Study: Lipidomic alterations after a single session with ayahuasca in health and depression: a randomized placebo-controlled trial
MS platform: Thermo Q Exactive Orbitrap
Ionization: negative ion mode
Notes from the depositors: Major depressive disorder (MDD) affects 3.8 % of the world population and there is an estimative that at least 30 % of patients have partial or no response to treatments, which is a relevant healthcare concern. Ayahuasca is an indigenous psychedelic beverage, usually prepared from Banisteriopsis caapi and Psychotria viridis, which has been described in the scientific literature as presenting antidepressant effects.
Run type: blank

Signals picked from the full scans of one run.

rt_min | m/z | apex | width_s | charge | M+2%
9.38 | 640.2655 | 1.9e5 | 30 | - | -
9.38 | 660.3458 | 1.8e5 | 9 | - | -
9.38 | 666.3194 | 1.4e5 | 3 | - | -
9.38 | 149.0093 | 1.3e5 | 11 | - | -
9.38 | 217.0907 | 1.2e5 | 6 | - | -
9.39 | 268.9015 | 1.2e5 | 10 | - | -
9.39 | 285.2710 | 1.2e5 | 6 | - | -
9.40 | 257.1032 | 1.8e5 | 19 | - | -
9.40 | 298.2469 | 1.6e5 | 12 | - | -
9.40 | 698.3289 | 1.5e5 | 15 | - | -
9.40 | 269.0133 | 1.4e5 | 12 | - | -
9.40 | 241.1808 | 1.4e5 | 19 | - | -
9.40 | 359.2079 | 1.2e5 | 6 | - | -
9.40 | 299.1863 | 1.2e5 | 15 | - | -
9.40 | 433.3162 | 1.2e5 | 4 | - | -
9.40 | 313.2387 | 9.3e4 | 4 | - | -
9.41 | 217.0138 | 3.8e5 | 22 | - | -
9.41 | 537.3891 | 1.9e5 | 22 | - | -
9.41 | 159.1025 | 1.4e5 | 8 | - | -
9.41 | 127.0400 | 1.4e5 | 17 | - | -
9.41 | 521.2774 | 1.3e5 | 4 | - | -
9.41 | 264.9461 | 1.1e5 | 4 | - | -
9.41 | 460.3303 | 9.4e4 | 6 | - | -
9.42 | 437.2762 | 1.5e5 | 10 | - | -
9.42 | 391.3157 | 1.4e5 | 8 | - | -
9.42 | 371.1703 | 1.3e5 | 9 | - | -
9.42 | 336.9516 | 1.0e5 | 7 | - | -
9.42 | 155.1077 | 1.0e5 | 5 | - | -
9.42 | 225.1133 | 9.5e4 | 6 | - | -
9.44 | 870.6229 | 3.4e5 | 42 | - | -
9.44 | 141.0109 | 2.5e5 | 8 | - | -
9.44 | 461.2398 | 1.7e5 | 6 | - | -
9.44 | 449.0985 | 1.6e5 | 24 | - | -
9.44 | 535.3859 | 1.5e5 | 32 | - | -
9.44 | 845.6101 | 1.1e5 | 12 | - | -
9.45 | 239.1288 | 1.8e5 | 51 | - | -
9.45 | 280.9741 | 1.6e5 | 14 | - | -
9.45 | 315.1810 | 1.5e5 | 12 | - | -
9.45 | 125.0971 | 1.5e5 | 29 | - | -
9.45 | 101.0608 | 1.3e5 | 9 | - | -
9.46 | 473.3842 | 3.8e5 | 5 | 1 | -
9.46 | 123.9019 | 1.3e5 | 10 | - | -
9.46 | 415.1977 | 1.3e5 | 4 | - | -
9.46 | 692.3377 | 1.3e5 | 19 | - | -
9.46 | 665.5827 | 1.3e5 | 8 | - | -
9.46 | 619.3260 | 1.1e5 | 6 | - | -
9.46 | 503.2865 | 1.1e5 | 6 | - | -
9.47 | 186.1137 | 1.5e5 | 11 | - | -
9.47 | 378.0591 | 1.4e5 | 16 | - | -
9.47 | 369.3010 | 1.3e5 | 13 | - | -
9.47 | 330.9471 | 1.1e5 | 7 | - | -
9.47 | 390.9144 | 1.1e5 | 8 | - | -
9.49 | 269.0133 | 1.4e5 | 9 | - | -
9.49 | 131.0713 | 1.2e5 | 3 | - | -
9.49 | 482.2982 | 1.2e5 | 7 | - | -
9.49 | 741.3341 | 9.2e4 | 9 | - | -
9.50 | 441.0179 | 2.0e5 | 42 | - | -
9.50 | 216.9195 | 1.5e5 | 12 | - | -
9.50 | 767.2859 | 1.4e5 | 11 | - | -
9.50 | 465.0451 | 1.4e5 | 11 | - | -
9.50 | 173.0818 | 1.4e5 | 62 | - | -
9.50 | 325.2386 | 1.1e5 | 5 | - | -
9.51 | 301.1655 | 1.8e5 | 19 | - | -
9.51 | 243.1601 | 1.5e5 | 28 | - | -
9.51 | 465.5694 | 1.3e5 | 5 | - | -
9.51 | 378.9850 | 1.3e5 | 5 | - | -
9.51 | 229.0445 | 8.9e4 | 19 | - | -
9.52 | 442.9796 | 1.5e5 | 19 | - | -
9.52 | 200.9451 | 1.4e5 | 27 | - | -
9.52 | 614.9843 | 1.3e5 | 5 | - | -
9.52 | 229.1443 | 1.2e5 | 10 | - | -
9.52 | 303.1815 | 1.0e5 | 6 | - | -
9.53 | 215.0100 | 2.4e5 | 31 | - | -
9.53 | 255.1238 | 1.8e5 | 37 | - | -
9.53 | 194.9885 | 1.3e5 | 12 | - | -
9.53 | 267.2330 | 1.2e5 | 21 | - | -
9.53 | 375.2027 | 1.2e5 | 6 | - | -
9.53 | 301.2020 | 9.1e4 | 6 | - | -
9.54 | 217.0153 | 3.6e5 | 6 | - | -
9.54 | 217.1080 | 1.7e5 | 53 | - | -
9.54 | 361.0119 | 1.5e5 | 10 | - | -
9.54 | 341.1962 | 1.3e5 | 20 | - | -
9.54 | 588.3066 | 1.3e5 | 6 | - | -
9.54 | 162.0196 | 1.2e5 | 9 | - | -
9.54 | 257.2396 | 1.2e5 | 4 | - | -
9.54 | 141.0919 | 9.6e4 | 6 | - | -
9.56 | 893.6105 | 2.6e5 | 27 | - | -
9.56 | 562.2890 | 1.9e5 | 51 | - | -
9.56 | 211.1339 | 1.6e5 | 34 | - | -
9.56 | 245.9969 | 1.4e5 | 25 | - | -
9.56 | 204.0264 | 1.3e5 | 21 | - | -
9.56 | 408.8693 | 1.3e5 | 9 | - | -
9.56 | 351.2202 | 8.4e4 | 4 | - | -
9.57 | 141.0226 | 2.7e5 | 15 | - | -
9.57 | 871.6259 | 2.2e5 | 45 | - | -
9.57 | 285.2707 | 1.2e5 | 22 | - | -
9.57 | 213.0155 | 1.2e5 | 23 | - | -
9.57 | 317.1967 | 1.1e5 | 17 | - | -
9.57 | 282.2521 | 9.3e4 | 8 | - | -
9.58 | 512.3284 | 1.6e5 | 17 | - | -
9.58 | 379.2518 | 1.4e5 | 7 | - | -
9.58 | 245.1030 | 1.3e5 | 39 | - | -
9.58 | 187.1340 | 1.0e5 | 9 | - | -
9.58 | 399.2385 | 9.9e4 | 7 | - | -
9.58 | 459.2602 | 9.3e4 | 6 | - | -
9.58 | 347.1715 | 8.8e4 | 6 | - | -
9.59 | 363.0424 | 1.4e5 | 14 | - | -
9.59 | 276.9313 | 1.3e5 | 30 | - | -
9.59 | 478.9855 | 9.7e4 | 3 | - | -
9.60 | 141.0108 | 2.4e5 | 4 | - | -
9.60 | 336.9642 | 1.5e5 | 9 | - | -
9.60 | 264.9462 | 1.4e5 | 15 | - | -
9.60 | 327.2538 | 1.4e5 | 12 | - | -
9.60 | 343.1760 | 1.4e5 | 19 | - | -
9.60 | 227.1290 | 1.3e5 | 23 | - | -
9.60 | 693.2462 | 1.2e5 | 8 | - | -
9.60 | 361.1866 | 9.1e4 | 7 | - | -
9.62 | 278.0006 | 1.5e5 | 22 | - | -
9.62 | 217.0905 | 1.3e5 | 5 | - | -
9.62 | 412.9504 | 1.1e5 | 6 | - | -
9.62 | 171.0663 | 1.0e5 | 8 | - | -
9.63 | 532.9818 | 1.6e5 | 22 | - | -
9.63 | 461.2394 | 1.2e5 | 7 | - | -
9.63 | 314.9156 | 9.9e4 | 14 | - | -
9.64 | 313.9310 | 3.0e5 | 86 | - | -
9.65 | 216.9944 | 4.1e5 | 50 | - | -
9.65 | 403.2335 | 1.5e5 | 15 | - | -
9.65 | 225.1132 | 1.3e5 | 17 | - | -
9.65 | 333.1555 | 1.2e5 | 7 | - | -
9.65 | 249.1497 | 9.3e4 | 6 | - | -
9.67 | 141.0110 | 2.6e5 | 15 | - | -
9.67 | 234.9757 | 1.8e5 | 40 | - | -
9.67 | 346.8784 | 1.3e5 | 14 | - | -
9.67 | 465.5731 | 1.1e5 | 21 | - | -
9.67 | 131.0712 | 8.8e4 | 3 | - | -
9.68 | 275.1505 | 1.5e5 | 7 | - | -
9.68 | 687.3086 | 1.2e5 | 6 | - | -
9.68 | 269.0132 | 1.2e5 | 9 | - | -
9.68 | 173.0454 | 1.1e5 | 7 | - | -
9.68 | 194.9280 | 1.1e5 | 7 | - | -
9.68 | 345.2284 | 1.1e5 | 7 | - | -
9.68 | 285.1345 | 9.0e4 | 4 | - | -
9.68 | 503.2862 | 8.3e4 | 7 | - | -
9.69 | 221.9994 | 1.5e5 | 20 | - | -
9.69 | 311.9015 | 1.3e5 | 20 | - | -
9.69 | 868.6075 | 1.3e5 | 6 | - | -
9.69 | 448.9971 | 9.2e4 | 5 | - | -
9.70 | 280.9742 | 1.6e5 | 17 | - | -
9.70 | 283.1915 | 1.5e5 | 23 | - | -
9.70 | 123.9020 | 1.5e5 | 20 | - | -
9.70 | 294.1792 | 1.2e5 | 13 | - | -
9.71 | 155.1077 | 1.2e5 | 13 | - | -
9.72 | 354.0137 | 1.3e5 | 16 | - | -
9.72 | 418.9131 | 1.3e5 | 12 | - | -
9.72 | 412.9503 | 1.3e5 | 9 | - | -
9.72 | 127.9966 | 1.2e5 | 10 | - | -
9.72 | 209.9341 | 1.1e5 | 6 | - | -
9.74 | 471.2925 | 1.6e5 | 7 | - | -
9.74 | 343.1763 | 1.4e5 | 5 | - | -
9.74 | 327.2540 | 1.3e5 | 19 | - | -
9.74 | 355.9777 | 1.2e5 | 10 | - | -
9.75 | 353.3424 | 2.3e5 | 47 | - | -
9.75 | 486.3096 | 1.4e5 | 30 | - | -
9.75 | 182.9885 | 1.1e5 | 5 | - | -
9.75 | 289.1294 | 9.8e4 | 12 | - | -
9.76 | 457.9987 | 1.8e5 | 45 | - | -
9.76 | 213.1135 | 8.4e4 | 5 | - | -
9.76 | 165.0408 | 8.4e4 | 7 | - | -
9.77 | 375.2027 | 1.1e5 | 13 | - | -
9.77 | 341.1962 | 1.1e5 | 17 | - | -
9.77 | 327.1448 | 9.4e4 | 10 | - | -
9.77 | 178.9781 | 7.5e4 | 4 | - | -
9.78 | 235.9536 | 3.0e5 | 33 | - | -
9.78 | 475.2544 | 1.3e5 | 18 | - | -
9.78 | 229.0447 | 1.2e5 | 9 | - | -
9.78 | 131.0713 | 1.1e5 | 10 | - | -
9.78 | 153.0921 | 8.5e4 | 7 | - | -
9.80 | 202.9969 | 2.1e5 | 31 | - | -
9.80 | 259.1552 | 1.9e5 | 31 | - | -
9.81 | 141.0231 | 2.4e5 | 3 | - | -
9.81 | 219.9990 | 1.4e5 | 6 | - | -
9.81 | 492.9619 | 1.3e5 | 7 | - | -
9.81 | 149.0093 | 1.3e5 | 21 | - | -
9.81 | 317.1971 | 1.2e5 | 9 | - | -
9.81 | 141.0920 | 1.0e5 | 7 | - | -
9.81 | 132.9234 | 9.1e4 | 4 | - | -
9.82 | 217.0138 | 3.6e5 | 7 | - | -
9.82 | 467.2861 | 2.3e5 | 4 | - | -
9.82 | 189.9795 | 2.1e5 | 5 | - | -
9.82 | 197.9631 | 1.7e5 | 30 | - | -
9.82 | 301.0107 | 1.5e5 | 38 | - | -
9.82 | 379.2518 | 1.3e5 | 6 | - | -
9.82 | 173.1182 | 1.1e5 | 13 | - | -
9.82 | 309.0318 | 1.1e5 | 7 | - | -
9.83 | 125.0971 | 1.3e5 | 20 | - | -
9.83 | 392.9054 | 1.2e5 | 7 | - | -
9.83 | 301.1291 | 1.1e5 | 7 | - | -
9.83 | 285.1344 | 9.9e4 | 6 | - | -
9.83 | 301.9807 | 9.7e4 | 7 | - | -
9.85 | 209.9340 | 1.1e5 | 6 | - | -
9.85 | 378.0582 | 1.1e5 | 11 | - | -
9.85 | 510.9178 | 1.0e5 | 12 | - | -
9.86 | 137.0275 | 4.2e5 | 37 | - | -
9.86 | 733.5498 | 2.0e5 | 17 | - | -
9.86 | 162.0196 | 1.3e5 | 8 | - | -
9.86 | 294.1792 | 1.2e5 | 8 | - | -
9.87 | 358.9460 | 1.3e5 | 10 | - | -
9.87 | 448.9967 | 1.2e5 | 11 | - | -
9.87 | 159.1025 | 1.0e5 | 7 | - | -
9.87 | 293.8913 | 9.1e4 | 4 | - | -
9.87 | 377.0035 | 9.0e4 | 7 | - | -
9.88 | 234.1579 | 1.9e5 | 53 | - | -
9.88 | 148.9701 | 1.6e5 | 36 | - | -
9.88 | 241.1808 | 1.2e5 | 12 | - | -
9.88 | 303.1450 | 1.1e5 | 14 | - | -
9.88 | 532.9814 | 1.1e5 | 14 | - | -
9.88 | 363.0426 | 1.1e5 | 12 | - | -
9.88 | 257.0520 | 9.4e4 | 6 | - | -
9.88 | 127.0765 | 9.0e4 | 8 | - | -
9.89 | 495.3378 | 3.2e5 | 40 | - | -
9.89 | 313.2383 | 1.1e5 | 7 | - | -
9.91 | 459.2602 | 1.6e5 | 19 | - | -
9.91 | 168.0301 | 1.2e5 | 39 | - | -
9.91 | 445.2438 | 1.2e5 | 6 | - | -
9.91 | 378.9849 | 1.2e5 | 22 | - | -
9.92 | 345.1553 | 1.7e5 | 41 | - | -
9.92 | 616.2713 | 1.4e5 | 5 | - | -
9.92 | 619.5667 | 1.3e5 | 10 | - | -
9.93 | 301.1656 | 1.6e5 | 17 | - | -
9.93 | 603.2514 | 1.6e5 | 5 | - | -
9.93 | 469.3116 | 1.2e5 | 15 | - | -
9.93 | 213.0156 | 1.2e5 | 5 | - | -
9.93 | 461.2396 | 1.0e5 | 13 | - | -
9.93 | 269.0130 | 9.3e4 | 6 | - | -
9.93 | 216.9839 | 8.9e4 | 5 | - | -
9.94 | 314.9157 | 1.4e5 | 9 | - | -
9.94 | 355.9777 | 1.4e5 | 9 | - | -
9.94 | 471.2815 | 1.4e5 | 8 | - | -
9.94 | 299.1863 | 1.1e5 | 4 | - | -
9.94 | 282.2522 | 1.0e5 | 6 | - | -
9.95 | 141.0224 | 2.6e5 | 28 | - | -
9.95 | 403.2334 | 1.4e5 | 14 | - | -
9.95 | 194.9280 | 1.1e5 | 7 | - | -
9.95 | 231.0874 | 1.0e5 | 5 | - | -
9.97 | 199.1340 | 1.9e5 | 31 | - | -
9.97 | 445.2580 | 1.7e5 | 12 | - | -
9.97 | 315.1809 | 1.5e5 | 4 | - | -
9.97 | 393.1708 | 1.5e5 | 12 | - | -
9.97 | 698.3289 | 1.3e5 | 19 | - | -
9.97 | 301.9805 | 1.3e5 | 6 | - | -
9.97 | 276.9429 | 1.2e5 | 7 | - | -
9.97 | 545.0151 | 9.9e4 | 8 | - | -
9.97 | 134.8653 | 9.1e4 | 6 | - | -
9.98 | 558.3014 | 1.7e5 | 7 | - | -
9.98 | 512.3278 | 1.7e5 | 6 | - | -
9.98 | 563.2841 | 1.5e5 | 20 | - | -
9.98 | 264.9462 | 1.5e5 | 11 | - | -
9.98 | 259.1188 | 1.4e5 | 26 | - | -
9.98 | 473.2778 | 1.4e5 | 10 | - | -
9.99 | 360.0167 | 2.2e5 | 70 | - | -
9.99 | 302.9991 | 2.1e5 | 7 | - | -
9.99 | 537.3810 | 1.5e5 | 4 | - | -
9.99 | 659.5493 | 1.3e5 | 10 | - | -
9.99 | 159.1026 | 9.9e4 | 3 | - | -
10.00 | 653.5829 | 2.4e5 | 15 | - | -
10.01 | 203.0297 | 2.1e5 | 54 | - | -
10.01 | 276.9313 | 1.4e5 | 19 | - | -
10.01 | 387.3298 | 1.3e5 | 10 | - | -
10.01 | 465.0410 | 1.0e5 | 11 | - | -
10.03 | 317.1604 | 2.4e5 | 12 | - | -
10.03 | 224.9928 | 1.7e5 | 55 | - | -
10.03 | 749.3301 | 1.1e5 | 7 | - | -
10.04 | 467.2860 | 2.6e5 | 10 | - | -
10.04 | 403.1969 | 1.6e5 | 18 | - | -
10.04 | 359.2078 | 1.4e5 | 36 | - | -
10.04 | 268.9014 | 1.3e5 | 35 | - | -
10.04 | 257.0518 | 9.7e4 | 6 | - | -
10.05 | 275.1503 | 1.1e5 | 9 | - | -
10.06 | 331.1763 | 1.6e5 | 6 | - | -
10.06 | 301.0776 | 1.6e5 | 38 | - | -
10.06 | 234.1581 | 1.3e5 | 3 | - | -
10.06 | 347.1713 | 1.3e5 | 7 | - | -
10.07 | 156.9809 | 1.4e5 | 30 | - | -
10.09 | 445.2434 | 1.7e5 | 6 | - | -
10.09 | 371.2074 | 1.7e5 | 7 | - | -
10.09 | 391.3055 | 1.6e5 | 9 | - | -
10.09 | 301.1292 | 1.5e5 | 17 | - | -
10.09 | 280.9739 | 1.4e5 | 8 | - | -
10.09 | 294.8884 | 1.4e5 | 4 | - | -
10.09 | 243.1601 | 1.4e5 | 8 | - | -
10.09 | 563.5402 | 1.0e5 | 6 | - | -
10.10 | 842.5827 | 2.6e5 | 29 | - | -
10.10 | 407.2818 | 2.1e5 | 15 | - | -
10.10 | 666.3183 | 1.7e5 | 20 | - | -
10.10 | 369.3009 | 1.6e5 | 33 | - | -
10.10 | 453.3946 | 1.4e5 | 4 | - | -
10.10 | 269.0133 | 1.3e5 | 8 | - | -
10.10 | 267.2330 | 1.3e5 | 14 | - | -
10.11 | 378.0584 | 1.8e5 | 14 | - | -
10.11 | 341.1964 | 1.5e5 | 9 | - | -
10.12 | 550.5286 | 2.3e5 | 14 | - | -
10.12 | 415.2334 | 2.1e5 | 19 | - | -
10.12 | 180.0666 | 1.8e5 | 12 | - | -
10.12 | 563.2840 | 1.7e5 | 9 | - | -
10.12 | 350.8503 | 1.3e5 | 5 | - | -
10.12 | 413.2195 | 1.1e5 | 22 | - | -
10.13 | 445.2585 | 1.9e5 | 6 | - | -
10.13 | 153.0919 | 1.7e5 | 6 | - | -
10.13 | 333.1554 | 1.5e5 | 6 | - | -
10.13 | 285.1344 | 1.1e5 | 9 | - | -
10.14 | 465.3350 | 3.4e5 | 17 | - | -
10.14 | 510.3553 | 3.3e5 | 17 | - | -
10.14 | 487.2903 | 1.2e5 | 7 | - | -
10.16 | 168.0301 | 1.3e5 | 6 | - | -
10.16 | 431.0297 | 1.2e5 | 4 | - | -
10.16 | 173.0455 | 1.2e5 | 6 | - | -
10.17 | 611.3650 | 2.0e5 | 9 | - | -
10.17 | 733.5662 | 1.8e5 | 7 | - | -
10.17 | 688.3105 | 1.5e5 | 12 | - | -
10.18 | 866.5904 | 1.6e5 | 12 | - | -
10.18 | 225.1133 | 1.6e5 | 15 | - | -
10.18 | 194.9886 | 1.6e5 | 7 | - | -
10.18 | 301.1656 | 1.5e5 | 11 | - | -
10.18 | 465.0399 | 1.4e5 | 12 | - | -
10.18 | 227.0926 | 1.2e5 | 6 | - | -
10.19 | 409.4050 | 3.0e5 | 34 | - | -
10.19 | 621.5820 | 2.1e5 | 21 | - | -
10.19 | 407.2651 | 1.7e5 | 26 | - | -
10.21 | 229.1080 | 1.7e5 | 27 | - | -
10.21 | 478.9859 | 1.6e5 | 3 | - | -
10.21 | 461.2398 | 1.5e5 | 4 | - | -
10.21 | 252.9787 | 1.4e5 | 53 | - | -
10.21 | 330.9470 | 1.3e5 | 7 | - | -
10.22 | 447.3334 | 4.0e5 | 26 | 1 | -
10.22 | 561.3259 | 2.7e5 | 19 | - | -
10.22 | 202.0293 | 2.7e5 | 9 | - | -
10.22 | 665.6094 | 2.4e5 | 9 | - | -
10.22 | 269.0132 | 1.6e5 | 7 | - | -
10.22 | 227.1291 | 1.4e5 | 8 | - | -
10.22 | 512.3277 | 1.3e5 | 7 | - | -
10.23 | 285.2708 | 1.7e5 | 21 | - | -
10.23 | 113.0608 | 1.5e5 | 23 | - | -
10.23 | 127.0400 | 1.5e5 | 19 | - | -
10.24 | 501.4162 | 3.4e5 | 4 | - | -
10.24 | 853.5895 | 2.3e5 | 11 | - | -
10.24 | 241.1445 | 1.6e5 | 65 | - | -
10.27 | 287.0445 | 2.2e5 | 37 | - | -
10.27 | 168.0196 | 1.8e5 | 9 | - | -
10.27 | 317.1970 | 1.7e5 | 10 | - | -
10.28 | 213.0256 | 3.3e5 | 98 | - | -
10.28 | 537.3811 | 2.9e5 | 13 | - | -
10.28 | 416.9752 | 2.5e5 | 4 | - | -
10.28 | 449.0980 | 2.4e5 | 24 | - | -
10.28 | 495.3399 | 2.3e5 | 5 | - | -
10.28 | 360.0166 | 2.1e5 | 9 | - | -
10.28 | 531.2838 | 2.0e5 | 17 | - | -
10.28 | 391.3155 | 1.9e5 | 11 | - | -
10.29 | 273.1344 | 2.5e5 | 35 | - | -
10.29 | 331.1398 | 2.3e5 | 38 | - | -
10.29 | 217.1081 | 2.2e5 | 10 | - | -
10.29 | 215.1289 | 2.0e5 | 27 | - | -
10.29 | 357.1919 | 2.0e5 | 34 | - | -
10.29 | 454.2927 | 1.6e5 | 8 | - | -
10.30 | 537.3126 | 2.7e5 | 4 | - | -
10.30 | 200.1738 | 2.2e5 | 6 | - | -
10.30 | 173.0453 | 2.0e5 | 5 | - | -
10.30 | 331.1764 | 1.7e5 | 7 | - | -
10.31 | 407.2830 | 2.7e5 | 6 | - | -
10.31 | 199.0975 | 2.5e5 | 39 | - | -
10.31 | 364.8891 | 2.3e5 | 20 | - | -
10.31 | 245.1030 | 1.9e5 | 7 | - | -
10.31 | 239.1287 | 1.9e5 | 22 | - | -
10.31 | 403.1972 | 1.8e5 | 7 | - | -
10.31 | 544.2311 | 1.7e5 | 4 | - | -
10.32 | 350.9477 | 2.6e5 | 6 | - | -
10.32 | 271.1188 | 2.4e5 | 29 | - | -
10.32 | 257.1395 | 2.1e5 | 22 | - | -
10.32 | 283.1917 | 1.8e5 | 19 | - | -
10.34 | 389.0766 | 3.7e5 | 54 | - | -
10.34 | 318.0367 | 3.5e5 | 37 | - | -
10.34 | 330.9471 | 2.3e5 | 5 | - | -
10.34 | 203.0296 | 1.4e5 | 8 | - | -
10.35 | 802.2648 | 3.4e5 | 17 | - | -
10.35 | 141.0225 | 3.3e5 | 17 | - | -
10.35 | 922.5793 | 2.8e5 | 17 | - | -
10.35 | 200.9451 | 2.6e5 | 23 | - | -
10.35 | 300.2625 | 2.6e5 | 26 | - | -
10.35 | 287.9115 | 2.3e5 | 14 | - | -
10.36 | 300.9120 | 2.9e5 | 23 | - | -
10.36 | 686.5687 | 2.8e5 | 11 | - | -
10.36 | 471.2808 | 2.6e5 | 10 | - | -
10.36 | 415.2335 | 1.9e5 | 11 | - | -
10.36 | 201.0768 | 1.9e5 | 39 | - | -
10.36 | 341.1961 | 1.8e5 | 9 | - | -
10.37 | 973.7834 | 3.2e5 | 5 | 1 | -
10.37 | 359.1711 | 2.7e5 | 24 | - | -
10.37 | 389.1820 | 2.1e5 | 5 | - | -
10.37 | 327.2543 | 2.0e5 | 4 | - | -
10.39 | 483.0014 | 2.9e5 | 11 | - | -
10.39 | 376.8914 | 2.8e5 | 20 | - | -
